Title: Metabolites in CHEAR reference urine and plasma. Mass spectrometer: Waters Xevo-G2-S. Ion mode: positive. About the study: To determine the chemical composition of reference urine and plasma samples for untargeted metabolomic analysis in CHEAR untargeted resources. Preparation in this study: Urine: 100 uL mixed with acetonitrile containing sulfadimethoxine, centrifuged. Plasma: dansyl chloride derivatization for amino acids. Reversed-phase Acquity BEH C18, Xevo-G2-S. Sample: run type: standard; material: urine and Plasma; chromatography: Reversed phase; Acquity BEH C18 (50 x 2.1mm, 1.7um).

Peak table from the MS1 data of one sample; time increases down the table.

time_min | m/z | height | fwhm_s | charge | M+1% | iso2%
5.04 | 403.824 | 2.5e2 | 11 | - | - | -
5.04 | 208.103 | 2.4e2 | 8 | - | - | -
5.04 | 312.864 | 2.2e2 | 11 | - | - | -
5.04 | 219.999 | 1.4e2 | 9 | - | - | -
5.05 | 392.810 | 3.3e2 | 7 | - | - | -
5.05 | 205.975 | 2.8e2 | 15 | - | - | -
5.07 | 144.994 | 3.5e2 | 20 | - | - | -
5.07 | 112.023 | 3.2e2 | 5 | - | - | -
5.07 | 130.007 | 3.1e2 | 13 | - | - | -
5.07 | 370.834 | 3.0e2 | 9 | - | - | -
5.07 | 225.915 | 2.8e2 | 10 | - | - | -
5.07 | 305.153 | 2.7e2 | 9 | - | - | -
5.07 | 280.094 | 2.7e2 | 28 | - | - | -
5.07 | 185.983 | 1.8e2 | 12 | - | - | -
5.10 | 143.959 | 3.2e2 | 16 | - | - | -
5.10 | 132.535 | 3.1e2 | 10 | - | - | -
5.10 | 99.510 | 2.8e2 | 26 | - | - | -
5.10 | 390.838 | 2.2e2 | 7 | - | - | -
5.12 | 287.902 | 3.2e2 | 10 | - | - | -
5.12 | 171.986 | 3.0e2 | 13 | - | - | -
5.12 | 282.910 | 2.3e2 | 8 | - | - | -
5.14 | 176.953 | 4.7e2 | 6 | - | - | -
5.14 | 81.520 | 3.6e2 | 8 | - | - | -
5.14 | 179.010 | 3.4e2 | 8 | - | - | -
5.14 | 194.112 | 3.0e2 | 16 | - | - | -
5.14 | 237.050 | 2.9e2 | 23 | - | - | -
5.14 | 172.950 | 2.9e2 | 7 | - | - | -
5.14 | 432.286 | 1.9e2 | 5 | - | - | -
5.14 | 182.947 | 1.8e2 | 13 | - | - | -
5.14 | 270.885 | 1.5e2 | 14 | - | - | -
5.16 | 110.024 | 3.9e2 | 21 | - | - | -
5.16 | 392.818 | 3.1e2 | 12 | - | - | -
5.16 | 96.963 | 2.5e2 | 4 | - | - | -
5.16 | 112.515 | 2.2e2 | 7 | - | - | -
5.16 | 275.051 | 2.1e2 | 8 | - | - | -
5.17 | 253.072 | 4.0e2 | 12 | - | - | -
5.17 | 393.217 | 3.3e2 | 8 | - | - | -
5.17 | 118.091 | 2.7e2 | 4 | - | - | -
5.17 | 296.036 | 2.7e2 | 12 | - | - | -
5.19 | 171.990 | 4.2e2 | 6 | - | - | -
5.19 | 255.940 | 3.5e2 | 26 | - | - | -
5.19 | 387.216 | 2.5e2 | 6 | - | - | -
5.19 | 179.021 | 1.6e2 | 5 | - | - | -
5.21 | 184.959 | 3.5e2 | 22 | - | - | -
5.21 | 305.163 | 3.2e2 | 11 | - | - | -
5.21 | 349.189 | 3.1e2 | 9 | - | - | -
5.21 | 261.128 | 3.0e2 | 12 | - | - | -
5.21 | 388.254 | 2.4e2 | 6 | - | - | -
5.21 | 140.961 | 2.2e2 | 19 | - | - | -
5.22 | 290.010 | 4.2e2 | 8 | - | - | -
5.22 | 199.989 | 4.1e2 | 12 | - | - | -
5.22 | 132.530 | 3.9e2 | 5 | - | - | -
5.22 | 174.963 | 2.5e2 | 9 | - | - | -
5.22 | 308.900 | 2.2e2 | 8 | - | - | -
5.22 | 416.278 | 1.9e2 | 12 | - | - | -
5.22 | 398.820 | 1.6e2 | 9 | - | - | -
5.22 | 295.854 | 1.3e2 | 10 | - | - | -
5.24 | 171.151 | 5.2e2 | 6 | - | - | -
5.24 | 130.959 | 3.6e2 | 10 | - | - | -
5.24 | 194.124 | 3.4e2 | 12 | - | - | -
5.24 | 102.535 | 2.8e2 | 12 | - | - | -
5.24 | 143.998 | 2.8e2 | 9 | - | - | -
5.24 | 237.038 | 2.3e2 | 7 | - | - | -
5.24 | 151.037 | 2.1e2 | 6 | - | - | -
5.24 | 451.820 | 2.1e2 | 12 | - | - | -
5.26 | 140.996 | 4.8e2 | 6 | - | - | -
5.27 | 144.982 | 5.1e2 | 29 | - | - | -
5.27 | 252.084 | 4.8e2 | 11 | - | - | -
5.27 | 96.961 | 3.4e2 | 35 | - | - | -
5.27 | 392.808 | 3.2e2 | 11 | - | - | -
5.27 | 293.853 | 2.8e2 | 9 | - | - | -
5.30 | 229.134 | 5.3e2 | 8 | - | - | -
5.30 | 279.107 | 5.2e2 | 20 | - | - | -
5.30 | 94.045 | 2.0e2 | 8 | - | - | -
5.30 | 410.788 | 1.4e2 | 12 | - | - | -
5.31 | 301.889 | 2.8e2 | 6 | - | - | -
5.31 | 273.915 | 2.4e2 | 6 | - | - | -
5.31 | 337.104 | 2.3e2 | 10 | - | - | -
5.31 | 282.908 | 2.2e2 | 6 | - | - | -
5.31 | 176.944 | 1.8e2 | 10 | - | - | -
5.33 | 253.073 | 4.1e2 | 20 | - | - | -
5.33 | 109.523 | 2.4e2 | 6 | - | - | -
5.33 | 142.983 | 1.6e2 | 7 | - | - | -
5.35 | 149.957 | 4.0e2 | 7 | - | - | -
5.35 | 194.116 | 3.9e2 | 6 | - | - | -
5.35 | 142.993 | 3.3e2 | 13 | - | - | -
5.35 | 180.988 | 3.2e2 | 19 | - | - | -
5.35 | 389.242 | 2.2e2 | 6 | - | - | -
5.36 | 154.987 | 4.8e2 | 10 | - | - | -
5.36 | 176.952 | 4.2e2 | 11 | - | - | -
5.36 | 159.967 | 4.0e2 | 8 | - | - | -
5.36 | 130.009 | 3.4e2 | 8 | - | - | -
5.36 | 199.985 | 3.0e2 | 16 | - | - | -
5.36 | 224.123 | 2.9e2 | 14 | - | - | -
5.36 | 372.258 | 2.9e2 | 7 | - | - | -
5.36 | 187.954 | 2.6e2 | 7 | - | - | -
5.36 | 451.827 | 2.4e2 | 12 | - | - | -
5.36 | 389.259 | 2.0e2 | 8 | - | - | -
5.38 | 159.972 | 4.6e2 | 6 | - | - | -
5.38 | 183.985 | 3.3e2 | 11 | - | - | -
5.38 | 370.846 | 3.1e2 | 9 | - | - | -
5.38 | 285.906 | 2.9e2 | 7 | - | - | -
5.38 | 264.933 | 2.8e2 | 10 | - | - | -
5.38 | 267.941 | 2.6e2 | 7 | - | - | -
5.38 | 184.961 | 2.5e2 | 7 | - | - | -
5.38 | 449.820 | 2.0e2 | 11 | - | - | -
5.38 | 98.985 | 1.4e2 | 7 | - | - | -
5.40 | 143.977 | 3.8e2 | 4 | - | - | -
5.40 | 183.983 | 3.6e2 | 27 | - | - | -
5.40 | 208.098 | 3.4e2 | 22 | - | - | -
5.40 | 200.983 | 3.0e2 | 15 | - | - | -
5.40 | 219.982 | 2.9e2 | 9 | - | - | -
5.40 | 278.885 | 2.5e2 | 22 | - | - | -
5.40 | 288.937 | 1.6e2 | 8 | - | - | -
5.40 | 239.149 | 1.6e2 | 6 | - | - | -
5.41 | 135.987 | 4.3e2 | 12 | - | - | -
5.41 | 205.951 | 3.7e2 | 9 | - | - | -
5.41 | 370.829 | 3.6e2 | 31 | - | - | -
5.41 | 312.004 | 2.9e2 | 8 | - | - | -
5.41 | 287.899 | 2.9e2 | 5 | - | - | -
5.41 | 494.819 | 2.6e2 | 10 | - | - | -
5.41 | 401.847 | 2.2e2 | 8 | - | - | -
5.41 | 393.225 | 2.0e2 | 10 | - | - | -
5.41 | 81.519 | 2.0e2 | 14 | - | - | -
5.41 | 301.881 | 1.8e2 | 9 | - | - | -
5.43 | 130.960 | 4.5e2 | 8 | - | - | -
5.43 | 258.877 | 3.7e2 | 5 | - | - | -
5.43 | 284.922 | 3.2e2 | 5 | - | - | -
5.43 | 187.958 | 2.9e2 | 8 | - | - | -
5.43 | 274.067 | 2.8e2 | 12 | - | - | -
5.43 | 296.864 | 2.5e2 | 13 | - | - | -
5.43 | 217.103 | 2.5e2 | 17 | - | - | -
5.43 | 143.957 | 2.2e2 | 14 | - | - | -
5.43 | 410.834 | 2.0e2 | 9 | - | - | -
5.45 | 557.253 | 2.0e2 | 11 | - | - | -
5.45 | 195.992 | 1.5e2 | 8 | - | - | -
5.46 | 194.121 | 4.7e2 | 9 | - | - | -
5.46 | 331.890 | 4.5e2 | 21 | - | - | -
5.46 | 135.997 | 4.0e2 | 9 | - | - | -
5.46 | 188.977 | 3.9e2 | 7 | - | - | -
5.46 | 113.017 | 3.7e2 | 16 | - | - | -
5.46 | 308.888 | 3.5e2 | 10 | - | - | -
5.46 | 305.887 | 2.3e2 | 8 | - | - | -
5.46 | 328.239 | 2.0e2 | 16 | - | - | -
5.46 | 179.005 | 1.5e2 | 14 | - | - | -
5.48 | 118.090 | 5.1e2 | 16 | - | - | -
5.48 | 440.316 | 3.7e2 | 7 | - | - | -
5.48 | 114.016 | 2.7e2 | 13 | - | - | -
5.48 | 108.067 | 2.4e2 | 9 | - | - | -
5.48 | 203.968 | 2.1e2 | 7 | - | - | -
5.48 | 172.965 | 2.1e2 | 7 | - | - | -
5.48 | 171.997 | 2.0e2 | 9 | - | - | -
5.48 | 132.002 | 1.4e2 | 12 | - | - | -
5.50 | 177.964 | 4.7e2 | 12 | - | - | -
5.50 | 118.080 | 4.2e2 | 9 | - | - | -
5.50 | 190.979 | 2.7e2 | 9 | - | - | -
5.52 | 258.898 | 5.1e2 | 7 | - | - | -
5.52 | 194.114 | 4.7e2 | 14 | - | - | -
5.52 | 176.949 | 4.1e2 | 8 | - | - | -
5.52 | 99.514 | 3.8e2 | 8 | - | - | -
5.52 | 389.251 | 3.7e2 | 9 | - | - | -
5.52 | 171.988 | 3.3e2 | 6 | - | - | -
5.52 | 154.993 | 2.4e2 | 10 | - | - | -
5.52 | 432.272 | 1.9e2 | 10 | - | - | -
5.53 | 183.999 | 3.5e2 | 13 | - | - | -
5.53 | 194.109 | 2.3e2 | 11 | - | - | -
5.53 | 254.065 | 1.4e2 | 9 | - | - | -
5.53 | 453.815 | 1.3e2 | 9 | - | - | -
5.53 | 281.907 | 1.3e2 | 6 | - | - | -
5.55 | 255.952 | 3.1e2 | 13 | - | - | -
5.55 | 104.111 | 2.7e2 | 8 | - | - | -
5.55 | 219.995 | 2.5e2 | 8 | - | - | -
5.55 | 414.272 | 1.8e2 | 8 | - | - | -
5.55 | 301.885 | 1.8e2 | 9 | - | - | -
5.55 | 237.036 | 1.8e2 | 6 | - | - | -
5.57 | 316.910 | 2.1e2 | 5 | - | - | -
5.58 | 130.150 | 3.8e2 | 8 | - | - | -
5.58 | 184.956 | 3.6e2 | 5 | - | - | -
5.58 | 94.046 | 3.4e2 | 11 | - | - | -
5.58 | 383.864 | 2.2e2 | 7 | - | - | -
5.58 | 494.798 | 1.9e2 | 13 | - | - | -
5.58 | 156.990 | 1.9e2 | 8 | - | - | -
5.60 | 104.108 | 5.3e2 | 7 | - | - | -
5.60 | 102.535 | 5.0e2 | 10 | - | - | -
5.60 | 322.877 | 3.8e2 | 8 | - | - | -
5.60 | 171.141 | 3.8e2 | 20 | - | - | -
5.60 | 172.977 | 2.5e2 | 16 | - | - | -
5.60 | 142.979 | 2.5e2 | 12 | - | - | -
5.60 | 184.113 | 2.4e2 | 17 | - | - | -
5.60 | 557.270 | 2.4e2 | 5 | - | - | -
5.60 | 208.096 | 2.3e2 | 8 | - | - | -
5.60 | 143.989 | 2.3e2 | 26 | - | - | -
5.62 | 138.993 | 5.0e2 | 8 | - | - | -
5.62 | 199.987 | 4.5e2 | 8 | - | - | -
5.62 | 229.129 | 4.2e2 | 14 | - | - | -
5.62 | 225.913 | 3.6e2 | 14 | - | - | -
5.64 | 253.070 | 5.3e2 | 10 | - | - | -
5.64 | 143.978 | 4.9e2 | 13 | - | - | -
5.64 | 131.525 | 4.6e2 | 5 | - | - | -
5.64 | 186.992 | 4.2e2 | 5 | - | - | -
